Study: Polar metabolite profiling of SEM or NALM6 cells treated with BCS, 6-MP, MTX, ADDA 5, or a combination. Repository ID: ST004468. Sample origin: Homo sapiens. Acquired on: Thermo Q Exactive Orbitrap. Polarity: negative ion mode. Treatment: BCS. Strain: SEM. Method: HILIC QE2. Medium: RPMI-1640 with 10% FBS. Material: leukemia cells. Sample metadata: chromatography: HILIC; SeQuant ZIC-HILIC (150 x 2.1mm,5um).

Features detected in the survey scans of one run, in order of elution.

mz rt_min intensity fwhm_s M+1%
295.067 10.30 1.4e5 10 -
228.052 10.30 1.4e5 4 -
125.026 10.30 1.3e5 9 -
341.073 10.32 1.2e6 20 -
131.000 10.32 1.8e6 20 -
343.029 10.32 5.2e5 17 -
89.013 10.32 3.9e5 23 -
566.114 10.32 3.9e5 22 -
86.987 10.32 3.6e5 19 -
755.079 10.32 2.3e5 13 -
602.135 10.32 2.2e5 19 -
301.018 10.32 1.7e5 15 -
423.079 10.32 1.6e5 16 -
398.058 10.32 1.6e5 12 -
377.034 10.32 1.5e5 15 -
273.073 10.32 1.5e5 7 -
442.055 10.32 1.3e5 10 -
233.007 10.32 1.3e5 12 -
245.007 10.32 1.3e5 6 -
396.971 10.32 1.3e5 9 -
425.004 10.34 1.5e6 20 -
617.033 10.34 8.6e5 13 -
635.043 10.34 4.9e5 12 -
361.040 10.34 3.9e5 20 -
600.023 10.34 2.2e5 13 -
166.045 10.35 1.3e6 20 -
423.040 10.35 1.1e6 17 -
382.063 10.35 9.9e5 6 21
147.036 10.35 8.9e5 19 -
227.962 10.35 8.3e5 22 -
217.017 10.35 8.0e5 22 -
338.073 10.35 6.3e5 6 -
601.071 10.35 4.7e5 11 50
530.100 10.35 3.3e5 15 -
461.025 10.35 3.3e5 13 -
363.069 10.35 3.1e5 6 -
276.073 10.35 3.0e5 21 -
583.061 10.35 3.0e5 12 -
143.109 10.35 3.0e5 82 -
263.017 10.35 2.3e5 17 -
165.021 10.35 2.0e5 6 -
291.975 10.35 1.8e5 4 -
366.057 10.35 1.7e5 4 -
409.016 10.35 1.6e5 19 -
120.040 10.35 1.5e5 6 -
397.043 10.35 1.4e5 4 -
406.993 10.35 1.3e5 19 -
259.977 10.35 1.3e5 4 -
412.052 10.35 1.3e5 20 -
348.058 10.35 1.3e5 10 -
429.059 10.37 7.7e5 19 -
281.028 10.37 5.0e5 20 -
234.062 10.37 3.4e5 13 -
191.009 10.37 3.4e5 13 -
216.052 10.37 2.9e5 19 -
512.090 10.37 2.5e5 16 -
342.076 10.37 2.5e5 12 -
251.041 10.37 1.8e5 5 -
619.084 10.37 1.7e5 15 -
636.045 10.37 1.7e5 13 -
228.052 10.37 1.6e5 3 -
404.066 10.37 1.4e5 9 -
365.037 10.37 1.4e5 4 -
429.954 10.37 1.3e5 7 -
261.073 10.37 1.3e5 4 -
502.981 10.39 2.9e5 17 -
653.053 10.39 1.7e5 15 20
539.068 10.39 1.6e5 12 15
539.001 10.39 1.5e5 18 -
294.083 10.40 1.6e6 28 14
366.068 10.40 1.5e6 25 16
465.089 10.40 3.9e5 27 29
504.009 10.40 3.9e5 10 14
558.097 10.40 2.9e5 11 46
576.107 10.40 2.2e5 9 47
204.052 10.40 1.8e5 9 -
183.031 10.40 1.8e5 19 -
557.080 10.40 1.8e5 4 -
168.014 10.40 1.7e5 6 -
86.025 10.40 1.7e5 12 -
580.078 10.40 1.6e5 6 -
362.043 10.40 1.5e5 12 -
146.977 10.40 1.5e5 9 -
538.084 10.40 1.5e5 6 -
152.982 10.42 6.0e5 29 -
258.062 10.42 2.6e5 10 -
153.021 10.42 1.9e5 18 -
162.042 10.42 1.6e5 22 -
368.009 10.44 4.1e5 17 -
110.026 10.45 4.3e5 23 -
615.017 10.45 3.3e5 8 -
633.028 10.45 2.1e5 8 33
289.068 10.45 1.9e5 11 -
231.028 10.45 1.5e5 12 -
440.998 10.47 7.6e5 13 19
418.056 10.47 1.4e5 9 -
233.012 10.47 4.7e5 11 -
170.047 10.47 3.9e5 18 -
421.025 10.47 3.7e5 16 -
87.012 10.47 2.5e5 6 -
